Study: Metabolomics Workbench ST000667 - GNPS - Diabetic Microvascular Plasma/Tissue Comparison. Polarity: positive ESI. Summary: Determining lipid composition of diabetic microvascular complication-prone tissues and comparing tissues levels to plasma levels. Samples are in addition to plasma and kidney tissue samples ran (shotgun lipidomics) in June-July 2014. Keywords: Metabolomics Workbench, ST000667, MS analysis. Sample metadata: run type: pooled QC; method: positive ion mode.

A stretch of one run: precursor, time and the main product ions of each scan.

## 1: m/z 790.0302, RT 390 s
605.5489 [100]
731.6021 [71]
184.0742 [18]
604.5370 [8]

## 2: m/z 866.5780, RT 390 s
866.5789 [100]
681.5793 [86]
725.5471 [43]
808.5814 [10]

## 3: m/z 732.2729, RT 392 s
184.0737 [100]
125.0001 [4]
713.5925 [3]
185.0767 [2]
86.0977 [2]

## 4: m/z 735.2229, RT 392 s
184.0736 [100]
125.0004 [8]
185.0757 [5]
732.2098 [4]
86.0981 [4]
496.3386 [3]

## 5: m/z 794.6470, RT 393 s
736.5742 [100]
184.0735 [63]
605.5480 [33]
735.5715 [20]
653.5400 [19]
185.0766 [16]
609.5626 [6]
734.5679 [6]
186.0780 [6]
607.5575 [4]
652.5372 [3]
777.5621 [3]
608.5629 [3]

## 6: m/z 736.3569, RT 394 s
184.0737 [100]
185.0764 [20]
124.9999 [4]
186.0777 [4]
86.0980 [2]

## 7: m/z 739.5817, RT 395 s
739.5817 [100]
184.0730 [14]
186.0790 [10]
185.0776 [8]
737.5716 [5]
598.5049 [3]
737.1501 [3]
735.5416 [3]
598.5406 [2]
187.0852 [2]
624.5150 [1]
342.2992 [1]

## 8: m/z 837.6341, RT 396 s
652.5391 [100]
184.0729 [82]
651.5355 [11]
185.0761 [8]
696.5176 [6]
651.5598 [6]
834.8823 [4]
779.5516 [4]
527.3898 [3]

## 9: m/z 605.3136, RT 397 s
605.3185 [100]
575.2974 [22]
575.3199 [21]
117.0109 [16]
403.2415 [3]

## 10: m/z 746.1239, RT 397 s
727.5911 [100]
565.5378 [36]
547.5278 [31]
264.2687 [20]
184.0735 [17]
265.2724 [15]
564.5344 [7]
546.5208 [6]
535.5295 [6]
728.5934 [5]
252.2693 [4]
549.5420 [4]
583.5443 [3]
549.4877 [3]
185.0754 [2]
282.2802 [2]
253.2713 [2]

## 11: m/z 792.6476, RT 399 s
607.5554 [100]
651.5352 [45]
184.0734 [34]
606.5541 [21]
550.2925 [20]
323.2946 [15]
605.5494 [13]
734.5681 [5]
452.3170 [3]
385.2742 [2]

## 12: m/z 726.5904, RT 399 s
726.5807 [100]
546.5210 [21]
264.2686 [13]
362.2769 [11]
585.5161 [7]
363.2816 [7]
564.5336 [7]
361.2696 [7]
365.2659 [5]
364.2588 [5]
548.5344 [4]
534.5201 [3]
366.2705 [3]
282.2788 [2]
252.2679 [2]
485.2856 [1]
266.2849 [1]
267.2894 [1]
311.2547 [1]
300.2916 [1]
486.2890 [1]
534.5422 [1]
583.5028 [1]
390.2655 [1]
709.5322 [1]
584.5029 [1]
724.2595 [1]
280.2708 [1]
236.2330 [1]
203.1803 [1]

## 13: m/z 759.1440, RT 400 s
184.0730 [100]
185.0768 [12]
124.9999 [4]
740.5807 [3]
740.6335 [3]

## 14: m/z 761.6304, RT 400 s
184.0733 [100]
185.0758 [36]
759.1462 [17]
125.0005 [9]
184.9626 [7]
86.0979 [4]
497.3439 [4]
184.8504 [4]
496.3370 [3]
578.5197 [3]
505.3478 [2]

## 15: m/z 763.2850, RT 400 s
184.0736 [100]
185.0766 [30]
186.0775 [12]
125.0001 [4]
86.0980 [2]
761.5878 [2]

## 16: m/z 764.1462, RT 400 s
184.0731 [100]
185.0762 [41]
186.0778 [30]
124.9999 [5]
187.0794 [4]
761.1257 [4]
86.0976 [2]

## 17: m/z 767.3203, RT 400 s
626.5196 [100]
625.5146 [86]
341.3053 [17]
760.5911 [5]
342.3284 [3]
342.3052 [2]

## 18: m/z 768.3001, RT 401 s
627.5316 [100]
626.5191 [62]
184.0724 [37]
760.5779 [13]
341.3044 [6]
625.5057 [5]
342.3265 [5]
328.2771 [4]
766.0989 [3]
626.5583 [2]

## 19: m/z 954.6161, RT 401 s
760.5819 [100]
954.6100 [19]
184.0724 [12]

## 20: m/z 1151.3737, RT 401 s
782.5630 [100]
760.5811 [85]
1151.3621 [30]
723.4920 [7]
184.0718 [6]
761.5852 [6]
783.5602 [4]
599.4984 [2]

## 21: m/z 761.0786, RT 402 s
184.0718 [100]
124.9989 [12]
758.1401 [9]
86.0967 [5]
184.9610 [5]
496.3370 [4]
185.0711 [4]
184.8485 [2]

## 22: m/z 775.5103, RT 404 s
386.2755 [100]
385.2725 [89]
634.5243 [56]
390.2746 [51]
391.2788 [41]
509.2827 [8]
757.5374 [6]
508.2820 [6]
339.2895 [5]
633.5189 [5]
340.2906 [4]
292.2984 [3]
293.3006 [2]
773.0546 [2]

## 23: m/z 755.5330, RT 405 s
614.5199 [100]
696.5306 [40]
572.5356 [21]
613.5154 [9]
327.2870 [7]
328.2917 [6]
586.5240 [4]
364.2691 [2]

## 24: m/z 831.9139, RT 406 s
810.6018 [100]
811.6030 [96]
184.0734 [87]
786.6000 [46]
504.3530 [9]
651.6489 [9]
185.0783 [8]
773.5660 [8]
773.6033 [7]
772.5454 [5]
467.3436 [5]
632.5789 [5]
813.7020 [4]
771.5622 [4]
646.6005 [4]
124.9995 [4]
603.5329 [4]
522.3612 [4]
814.7061 [3]
710.5844 [3]
787.6212 [3]
806.5869 [3]
772.6140 [2]
166.0671 [2]
546.2378 [2]

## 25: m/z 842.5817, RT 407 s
842.5807 [100]
657.5797 [99]
701.5444 [21]
606.5498 [4]
782.5695 [3]
782.5455 [2]

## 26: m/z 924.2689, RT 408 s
924.2669 [100]
355.0697 [62]
371.1009 [60]
429.0882 [52]
445.1198 [38]
889.2305 [29]
341.0175 [18]
281.0506 [13]
503.1066 [9]
519.1382 [8]
223.0630 [5]
297.0820 [5]
266.9986 [5]
359.0274 [4]
299.0616 [3]
415.0352 [3]
651.1450 [3]
221.0842 [3]
577.1245 [2]
285.0092 [2]
873.1971 [2]
593.1553 [1]
921.2990 [1]
667.1745 [1]

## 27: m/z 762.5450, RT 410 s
373.0986 [100]
371.1000 [99]
357.0670 [92]
355.0690 [92]
184.0732 [72]
372.1010 [55]
356.0718 [55]
385.2727 [37]
431.0854 [28]
447.1162 [26]
281.0509 [22]
429.0865 [21]
223.0638 [19]
185.0764 [18]
266.9980 [17]
445.1204 [14]
341.0179 [13]
378.2765 [13]
343.0149 [12]
299.0686 [12]
430.0909 [12]
268.9956 [12]
283.0489 [12]
282.0529 [11]
297.0818 [9]
446.1201 [8]
186.0780 [8]
621.5230 [7]
339.2915 [7]
225.0594 [6]
267.9988 [6]
577.5230 [6]
285.0073 [5]
342.0174 [5]
207.0315 [5]
225.0444 [4]

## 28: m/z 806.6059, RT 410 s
806.5999 [100]
748.5832 [35]
184.0731 [23]
651.5324 [4]
621.5747 [2]
786.6039 [1]
804.0085 [1]
626.5873 [1]

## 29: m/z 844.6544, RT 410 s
786.5991 [100]
844.6512 [15]
184.0737 [12]

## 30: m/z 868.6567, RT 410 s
810.5982 [100]
868.6495 [16]
184.0737 [11]
683.5927 [4]
727.5626 [3]

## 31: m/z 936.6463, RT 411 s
936.6463 [100]
577.5176 [15]
184.0728 [10]
595.5294 [8]
339.2886 [6]
313.2753 [5]
919.5059 [3]
757.5977 [1]
919.6496 [1]

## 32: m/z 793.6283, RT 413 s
652.5356 [100]
651.5339 [25]
650.4453 [3]

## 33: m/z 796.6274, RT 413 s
655.5482 [100]
653.5385 [29]
654.5439 [26]
627.5336 [18]
652.5381 [9]
778.6198 [9]
184.0739 [8]
616.5653 [3]
598.5541 [3]
737.5054 [3]
651.5332 [3]
341.3040 [2]

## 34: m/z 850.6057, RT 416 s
850.6115 [100]
651.5317 [61]
792.5492 [57]
184.0751 [7]
577.5139 [6]
551.5000 [2]
768.5868 [2]
185.0794 [1]
665.5739 [1]

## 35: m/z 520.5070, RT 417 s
520.5146 [100]
264.2702 [84]
502.5103 [14]
282.2806 [12]
281.0531 [12]
416.0374 [11]
504.0975 [10]
252.2762 [7]
282.0457 [5]
282.0611 [5]
326.9714 [5]
502.4836 [4]
149.0434 [2]
211.2085 [2]

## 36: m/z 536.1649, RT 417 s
281.0520 [100]
536.1656 [75]
503.1070 [34]
415.0373 [30]
519.1382 [28]
299.0626 [22]
326.9662 [21]
341.0179 [14]
147.0663 [11]
221.0845 [8]
149.0458 [8]
265.0201 [5]
223.0642 [3]
344.9772 [3]
207.0327 [3]
359.0315 [3]
73.0490 [3]

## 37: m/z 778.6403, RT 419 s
720.5929 [100]
637.5549 [54]
184.0736 [30]
769.5564 [9]
593.5825 [8]
770.5598 [7]
185.0778 [5]
628.5444 [5]
186.0807 [5]
629.5433 [5]
388.2964 [4]
415.3056 [4]
761.6113 [4]
414.3095 [3]
391.2822 [3]
768.5714 [2]
418.2973 [2]
413.2965 [2]
365.2685 [2]

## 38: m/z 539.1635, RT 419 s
539.1647 [100]
506.1046 [36]
283.0488 [28]
282.0517 [28]
522.1356 [27]
284.0497 [25]
418.0371 [17]
281.0521 [16]
417.0364 [10]
329.9661 [6]
328.9648 [6]
302.0616 [6]
300.0651 [5]
301.0584 [5]
149.0459 [5]
416.0377 [4]
147.0670 [4]
327.9733 [4]
343.0188 [4]
342.0228 [4]
224.0770 [4]
223.0825 [3]
148.0681 [3]
344.0126 [3]
264.2671 [3]
299.0619 [3]
267.0157 [3]
341.0167 [3]
73.0503 [3]
346.9764 [3]
221.0863 [2]
222.0861 [2]
521.1528 [2]
402.0068 [2]
347.9719 [2]
150.0454 [2]

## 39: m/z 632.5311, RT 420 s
615.4965 [100]
337.2733 [99]
597.4756 [73]
335.2541 [64]
545.4174 [16]
261.2195 [15]
97.0980 [7]
175.1443 [5]
245.2264 [5]
335.2820 [4]
83.0879 [4]
109.1002 [4]
243.2068 [4]
81.0760 [3]
615.4629 [3]
161.1327 [2]
333.2433 [2]

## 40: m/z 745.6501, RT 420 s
604.5352 [100]
184.0739 [15]
603.5329 [13]
185.0767 [3]
